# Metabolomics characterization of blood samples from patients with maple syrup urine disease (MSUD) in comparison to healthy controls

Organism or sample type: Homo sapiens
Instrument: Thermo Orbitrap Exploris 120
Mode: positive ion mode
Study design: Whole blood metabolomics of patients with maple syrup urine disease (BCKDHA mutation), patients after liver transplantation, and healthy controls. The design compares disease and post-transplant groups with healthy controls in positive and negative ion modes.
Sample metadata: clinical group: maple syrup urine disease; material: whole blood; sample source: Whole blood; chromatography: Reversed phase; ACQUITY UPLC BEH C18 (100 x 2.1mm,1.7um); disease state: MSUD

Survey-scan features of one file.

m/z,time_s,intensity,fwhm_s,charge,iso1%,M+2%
469.123,100,1.2e6,2,2,63,-
840.434,100,7.9e5,2,-,-,-
247.144,100,6.6e5,2,-,-,-
905.236,100,5.7e5,2,-,-,-
905.160,100,5.2e5,3,-,-,-
490.222,100,5.2e5,3,-,-,-
218.121,100,4.9e5,3,-,-,-
387.220,100,4.7e5,2,-,-,-
530.217,100,4.5e5,2,-,-,-
198.076,100,4.3e5,2,-,-,-
276.127,100,4.2e5,2,-,-,-
516.201,100,3.8e5,3,-,-,-
450.190,100,3.6e5,2,-,-,-
408.159,100,2.9e5,1,-,-,-
111.039,100,2.7e5,4,-,-,-
674.295,100,2.4e5,1,-,-,-
570.340,100,1.1e6,2,1,26,-
840.219,100,8.6e5,2,-,-,-
905.082,100,7.8e5,2,-,-,-
244.191,100,6.9e5,3,-,-,-
904.696,100,6.7e5,2,-,-,-
840.291,100,6.6e5,2,-,-,-
158.961,100,6.4e5,3,-,-,-
566.273,100,6.2e5,4,-,-,-
840.362,100,5.7e5,2,-,-,-
534.248,100,5.5e5,3,-,-,-
183.102,100,5.2e5,5,-,-,-
568.288,100,5.2e5,4,-,-,-
504.237,100,4.8e5,2,-,-,-
904.619,100,4.7e5,1,-,-,-
100.510,100,4.7e5,18,-,-,-
500.206,100,4.7e5,4,-,-,-
385.220,100,4.5e5,4,-,-,-
290.160,100,4.3e5,4,-,-,-
448.211,100,3.7e5,2,-,-,-
82.537,100,3.5e5,5,-,-,-
171.099,100,3.4e5,2,-,-,-
450.226,100,3.2e5,1,-,-,-
237.087,100,2.6e5,1,-,-,-
592.254,100,2.3e5,2,-,-,-
310.201,100,7.4e5,2,-,-,-
840.148,100,7.3e5,2,-,-,-
905.006,100,7.3e5,3,-,-,-
504.201,100,6.5e5,3,-,-,-
474.676,100,5.7e5,4,2,54,-
169.086,100,5.4e5,5,-,-,-
414.337,100,5.3e5,3,-,-,-
363.238,100,4.2e5,2,-,-,-
319.129,100,4.1e5,3,-,-,-
608.320,100,4.1e5,2,-,-,-
582.268,100,3.7e5,2,-,-,-
241.107,100,3.0e5,4,-,-,-
278.160,100,2.8e5,2,-,-,-
99.531,100,2.3e5,2,-,-,-
658.301,100,5.7e5,4,-,-,-
129.055,100,3.3e5,3,-,-,-
610.336,100,3.1e5,4,-,-,-
115.964,100,2.7e5,14,-,-,-
576.259,100,2.3e5,2,-,-,-
132.102,101,8.4e5,18,-,-,-
118.086,101,5.7e5,26,-,-,-
337.105,101,4.7e5,3,-,-,-
288.217,101,1.1e6,3,-,-,-
519.147,101,7.5e5,3,1,28,-
135.081,101,7.1e5,3,-,-,-
220.097,101,3.2e5,3,-,-,-
303.123,101,2.8e5,2,-,-,-
325.163,101,2.5e5,7,-,-,-
315.143,101,2.3e5,4,-,-,-
610.263,101,2.0e5,3,-,-,-
293.161,101,1.4e6,3,1,16,-
102.034,101,6.2e5,5,-,-,-
227.128,101,4.7e5,9,-,-,-
307.083,101,3.8e5,14,-,-,-
182.081,101,3.2e5,3,-,-,-
558.248,101,2.9e5,3,-,-,-
311.148,101,2.8e5,6,-,-,-
265.104,101,2.6e5,3,-,-,-
336.202,101,2.2e5,3,-,-,-
612.279,101,1.9e5,2,-,-,-
267.122,101,1.8e5,5,-,-,-
464.192,101,9.0e5,3,1,28,-
474.226,101,4.9e5,3,-,-,-
260.149,101,4.8e5,4,-,-,-
243.123,101,3.7e5,4,-,-,-
225.112,101,3.7e5,6,-,-,-
391.150,101,3.7e5,2,-,-,-
179.107,101,3.1e5,8,-,-,-
339.142,101,3.0e5,4,-,-,-
592.325,101,2.8e5,6,-,-,-
572.263,101,2.8e5,4,-,-,-
323.147,101,2.6e5,8,-,-,-
341.158,101,2.4e5,4,-,-,-
285.134,101,2.2e5,5,-,-,-
334.186,101,2.1e5,6,-,-,-
301.118,102,9.0e5,3,-,-,-
502.222,102,7.9e5,3,-,-,-
441.246,102,7.4e5,4,-,-,-
425.215,102,3.9e5,11,-,-,-
255.123,102,3.7e5,5,-,-,-
